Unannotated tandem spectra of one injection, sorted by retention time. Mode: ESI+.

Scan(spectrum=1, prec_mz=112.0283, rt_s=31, productMz=np.array([112.028, 103.024, 102.026, 99.021, 93.020, 90.017, 84.015, 75.010]), RelativeIntensity=np.array([100, 3, 6, 51, 98, 10, 27, 9]))

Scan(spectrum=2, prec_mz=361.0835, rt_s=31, productMz=np.array([361.082, 359.060, 315.028, 305.054, 289.038, 288.043, 287.048, 285.109, 279.030, 269.034, 264.087, 263.044, 249.031, 231.020, 217.940, 216.980, 201.127, 84.047]), RelativeIntensity=np.array([10, 7, 8, 28, 8, 17, 100, 9, 8, 16, 10, 9, 17, 14, 10, 8, 8, 11]))

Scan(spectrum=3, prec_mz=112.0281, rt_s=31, productMz=np.array([112.028, 106.026, 103.027, 102.026, 99.020, 93.021, 90.015, 84.015, 82.979]), RelativeIntensity=np.array([100, 5, 2, 8, 53, 75, 13, 18, 3]))

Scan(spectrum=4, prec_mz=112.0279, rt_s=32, productMz=np.array([112.028, 106.028, 103.022, 102.025, 100.993, 99.020, 93.021, 90.015, 84.016, 75.010]), RelativeIntensity=np.array([100, 4, 3, 3, 3, 56, 95, 14, 27, 3]))

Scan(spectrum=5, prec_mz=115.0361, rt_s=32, productMz=np.array([115.036, 95.019]), RelativeIntensity=np.array([100, 21]))

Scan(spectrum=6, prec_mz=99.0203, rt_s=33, productMz=np.array([90.944]), RelativeIntensity=np.array([100]))

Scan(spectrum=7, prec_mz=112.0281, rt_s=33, productMz=np.array([112.028, 106.029, 102.023, 99.020, 93.021, 90.016, 84.016, 82.979, 75.010]), RelativeIntensity=np.array([100, 5, 5, 55, 99, 9, 33, 3, 10]))

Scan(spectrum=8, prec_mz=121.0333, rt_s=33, productMz=np.array([121.034, 117.963, 116.965, 112.026, 111.010, 107.006, 102.002, 101.968, 90.944, 88.969]), RelativeIntensity=np.array([49, 60, 75, 95, 100, 98, 40, 67, 47, 35]))

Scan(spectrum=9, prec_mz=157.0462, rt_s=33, productMz=np.array([157.047, 121.033, 112.028, 99.019, 97.023, 93.021, 84.014]), RelativeIntensity=np.array([7, 41, 100, 4, 3, 12, 3]))

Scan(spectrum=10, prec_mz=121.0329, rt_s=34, productMz=np.array([121.036, 116.963, 114.015, 112.989, 112.028, 112.009, 111.009, 110.013, 107.006, 102.025, 102.005, 101.009, 100.971, 99.017, 98.005, 96.001, 75.946]), RelativeIntensity=np.array([66, 99, 22, 19, 100, 21, 16, 20, 27, 22, 52, 46, 14, 25, 38, 35, 17]))

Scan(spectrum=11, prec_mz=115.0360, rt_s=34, productMz=np.array([115.035, 105.021, 95.016, 87.048]), RelativeIntensity=np.array([100, 10, 7, 6]))

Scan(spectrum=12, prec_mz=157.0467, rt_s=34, productMz=np.array([157.048, 121.034, 112.028, 106.027, 99.020, 93.019, 90.015, 84.018]), RelativeIntensity=np.array([10, 29, 100, 3, 6, 11, 8, 3]))

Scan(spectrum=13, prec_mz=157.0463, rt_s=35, productMz=np.array([157.043, 146.975, 131.001, 121.033, 112.028, 107.860, 99.021, 93.022, 84.013, 81.013, 75.012]), RelativeIntensity=np.array([10, 5, 5, 40, 100, 3, 4, 22, 6, 3, 4]))

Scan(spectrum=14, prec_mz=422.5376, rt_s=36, productMz=np.array([420.054, 393.981, 382.260, 377.014, 364.054, 349.025, 348.991, 331.029, 329.050, 284.047, 254.997, 229.919, 223.047, 207.078, 167.022, 149.010, 131.001, 115.861]), RelativeIntensity=np.array([14, 13, 14, 100, 13, 42, 17, 18, 16, 18, 19, 20, 25, 17, 36, 71, 36, 15]))

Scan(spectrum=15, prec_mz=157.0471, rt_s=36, productMz=np.array([157.045, 121.034, 112.028, 99.021, 93.021]), RelativeIntensity=np.array([7, 35, 100, 11, 22]))

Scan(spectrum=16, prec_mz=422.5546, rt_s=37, productMz=np.array([397.031, 377.014, 376.152, 358.387, 351.955, 349.030, 333.068, 331.031, 329.053, 286.060, 275.109, 274.938, 272.987, 246.984, 167.017, 149.010, 131.004, 102.055]), RelativeIntensity=np.array([26, 74, 42, 28, 36, 68, 31, 36, 31, 28, 26, 26, 26, 30, 25, 48, 100, 34]))

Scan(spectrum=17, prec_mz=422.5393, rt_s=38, productMz=np.array([405.158, 397.030, 386.019, 383.872, 377.015, 376.759, 351.004, 349.024, 331.955, 330.081, 266.307, 227.923, 192.080, 167.023, 149.012, 130.999, 115.048, 98.976]), RelativeIntensity=np.array([21, 24, 35, 19, 100, 24, 22, 88, 35, 18, 22, 19, 32, 38, 99, 29, 19, 27]))

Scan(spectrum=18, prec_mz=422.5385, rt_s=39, productMz=np.array([377.019, 376.722, 376.451, 350.939, 349.026, 333.062, 332.100, 331.033, 318.992, 275.040, 247.929, 246.985, 245.931, 167.021, 151.060, 149.011, 131.001, 100.991]), RelativeIntensity=np.array([58, 25, 29, 25, 34, 23, 23, 23, 23, 23, 26, 25, 23, 27, 23, 100, 99, 40]))

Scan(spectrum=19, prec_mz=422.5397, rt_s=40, productMz=np.array([417.976, 377.016, 376.929, 367.040, 350.923, 349.021, 331.954, 329.060, 325.164, 299.107, 292.997, 274.938, 245.939, 243.944, 222.083, 191.989, 168.023, 149.012]), RelativeIntensity=np.array([18, 100, 15, 33, 15, 53, 18, 24, 16, 16, 18, 14, 15, 19, 17, 14, 14, 53]))

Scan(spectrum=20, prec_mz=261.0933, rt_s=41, productMz=np.array([261.092, 233.069, 216.145, 214.118, 204.104, 202.079, 197.070, 194.986, 169.015, 168.031, 167.022, 164.982, 153.069, 149.048, 128.072, 123.043, 115.055, 107.047]), RelativeIntensity=np.array([100, 7, 9, 12, 7, 8, 7, 10, 9, 8, 8, 7, 8, 9, 9, 8, 8, 7]))

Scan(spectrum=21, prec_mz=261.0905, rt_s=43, productMz=np.array([246.085, 242.044, 242.018, 224.064, 223.115, 221.052, 216.065, 204.998, 186.987, 169.106, 169.047, 167.026, 164.987, 158.117, 150.024, 147.123, 130.082, 116.035]), RelativeIntensity=np.array([65, 49, 47, 47, 56, 88, 51, 40, 77, 40, 53, 54, 61, 100, 53, 60, 53, 37]))

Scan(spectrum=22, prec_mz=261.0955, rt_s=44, productMz=np.array([261.095, 241.020, 193.094, 186.998, 185.999, 181.040, 172.928, 168.068, 167.019, 161.011, 160.113, 149.011, 147.076, 144.063, 130.999, 130.103, 126.020, 115.128]), RelativeIntensity=np.array([100, 7, 7, 9, 7, 8, 6, 8, 11, 9, 7, 15, 7, 6, 11, 6, 7, 6]))

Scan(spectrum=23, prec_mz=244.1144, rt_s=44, productMz=np.array([244.118, 242.096, 240.166, 229.116, 228.136, 220.150, 206.046, 174.980, 164.088, 164.032, 163.045, 160.911, 155.045, 146.096, 124.078, 112.026, 97.080, 76.038]), RelativeIntensity=np.array([100, 15, 15, 18, 37, 21, 18, 15, 14, 17, 17, 26, 15, 17, 22, 22, 20, 24]))

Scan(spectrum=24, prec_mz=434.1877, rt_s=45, productMz=np.array([434.189, 432.198, 406.720, 393.184, 341.075, 330.100, 323.158, 292.121, 273.043, 271.077, 265.914, 250.953, 201.078, 192.994, 173.077, 169.098, 148.062, 127.051]), RelativeIntensity=np.array([100, 7, 7, 13, 7, 8, 10, 10, 8, 7, 7, 7, 8, 13, 7, 15, 7, 8]))

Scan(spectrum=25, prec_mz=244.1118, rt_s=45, productMz=np.array([244.113, 229.114, 227.151, 214.937, 209.080, 202.972, 200.972, 196.910, 190.088, 188.924, 187.996, 186.107, 177.057, 159.073, 158.092, 147.092, 133.028, 84.078]), RelativeIntensity=np.array([100, 20, 21, 18, 21, 23, 21, 26, 19, 32, 21, 22, 20, 23, 42, 18, 19, 19]))

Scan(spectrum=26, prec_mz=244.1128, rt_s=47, productMz=np.array([244.116, 233.120, 213.118, 207.066, 206.024, 205.045, 199.043, 196.929, 188.927, 184.951, 180.928, 177.983, 166.086, 141.032, 138.066, 136.952, 111.991, 103.078]), RelativeIntensity=np.array([100, 13, 18, 15, 15, 15, 12, 13, 13, 12, 17, 15, 13, 16, 12, 14, 17, 16]))

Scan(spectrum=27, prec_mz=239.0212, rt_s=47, productMz=np.array([239.018, 237.113, 208.005, 180.974, 178.996, 177.990, 164.983, 163.990, 159.978, 154.953, 151.973, 147.052, 146.976, 145.965, 143.952, 133.964, 131.070, 116.964]), RelativeIntensity=np.array([52, 7, 17, 7, 29, 100, 75, 7, 9, 7, 7, 7, 11, 7, 7, 11, 9, 15]))

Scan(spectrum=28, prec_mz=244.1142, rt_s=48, productMz=np.array([244.114, 225.130, 213.103, 198.073, 197.062, 186.932, 176.082, 170.992, 170.915, 161.807, 152.062, 152.040, 149.009, 131.002, 129.107, 114.025, 107.085, 84.082]), RelativeIntensity=np.array([100, 13, 12, 10, 11, 13, 14, 11, 9, 9, 13, 14, 9, 14, 10, 12, 20, 13]))

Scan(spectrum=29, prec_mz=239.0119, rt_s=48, productMz=np.array([231.086, 208.002, 206.126, 189.991, 179.977, 178.996, 177.991, 165.997, 164.985, 163.972, 163.035, 161.071, 150.016, 145.967, 133.968, 120.029, 115.956, 90.063]), RelativeIntensity=np.array([16, 40, 15, 12, 15, 19, 100, 19, 39, 12, 12, 10, 12, 15, 10, 12, 29, 11]))

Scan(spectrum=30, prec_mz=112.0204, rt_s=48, productMz=np.array([99.020, 93.021, 90.016, 84.016, 75.010]), RelativeIntensity=np.array([45, 100, 9, 17, 8]))

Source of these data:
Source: Homo sapiens
Mass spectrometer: maXis impact HD
Study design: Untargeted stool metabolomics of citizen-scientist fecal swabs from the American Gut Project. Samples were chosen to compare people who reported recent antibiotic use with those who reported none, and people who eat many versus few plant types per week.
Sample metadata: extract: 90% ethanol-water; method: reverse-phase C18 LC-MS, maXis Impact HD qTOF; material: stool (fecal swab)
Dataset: American Gut Phase 1 - Metabolomics
